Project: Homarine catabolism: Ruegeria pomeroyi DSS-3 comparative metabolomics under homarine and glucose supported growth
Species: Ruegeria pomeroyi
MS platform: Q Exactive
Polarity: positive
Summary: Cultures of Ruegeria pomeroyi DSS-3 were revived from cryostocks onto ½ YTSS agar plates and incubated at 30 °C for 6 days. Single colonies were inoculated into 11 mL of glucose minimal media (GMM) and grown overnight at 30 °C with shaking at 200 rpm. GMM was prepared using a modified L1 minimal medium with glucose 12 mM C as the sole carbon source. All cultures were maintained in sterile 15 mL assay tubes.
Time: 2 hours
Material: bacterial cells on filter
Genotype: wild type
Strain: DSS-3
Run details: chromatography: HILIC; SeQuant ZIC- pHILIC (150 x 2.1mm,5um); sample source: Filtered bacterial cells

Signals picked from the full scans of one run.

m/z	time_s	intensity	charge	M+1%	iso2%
127.0616	8	1.1e5	-	-	-
123.0556	8	1.0e5	-	-	-
143.0816	8	1.0e5	-	-	-
316.2849	8	9.9e4	-	-	-
138.1027	8	9.8e4	-	-	-
151.0978	8	9.4e4	-	-	-
140.1183	8	9.4e4	-	-	-
155.0816	8	9.3e4	-	-	-
98.0606	8	9.2e4	-	-	-
139.0866	8	9.1e4	-	-	-
129.1025	8	9.0e4	-	-	-
139.0979	8	9.0e4	-	-	-
168.1132	8	8.9e4	-	-	-
152.0819	8	8.8e4	-	-	-
154.0974	8	8.8e4	-	-	-
154.1340	8	8.6e4	-	-	-
181.1086	8	8.6e4	-	-	-
103.0871	8	8.4e4	-	-	-
169.0972	8	8.1e4	-	-	-
141.1023	8	8.1e4	-	-	-
165.1136	8	8.0e4	-	-	-
136.0870	8	7.9e4	-	-	-
166.0976	8	7.8e4	-	-	-
170.0925	8	7.2e4	-	-	-
131.0817	8	7.2e4	-	-	-
125.1075	8	7.1e4	-	-	-
103.0507	8	6.8e4	-	-	-
96.0449	8	6.8e4	-	-	-
195.1238	8	6.7e4	-	-	-
116.0822	8	6.7e4	-	-	-
360.3111	8	6.5e4	-	-	-
141.0659	8	6.4e4	-	-	-
110.0604	8	6.3e4	-	-	-
144.0768	8	6.1e4	-	-	-
145.0973	8	6.1e4	-	-	-
153.1135	8	6.0e4	-	-	-
168.0768	8	6.0e4	-	-	-
130.0977	8	5.9e4	-	-	-
182.0925	8	5.7e4	-	-	-
150.1026	8	5.7e4	-	-	-
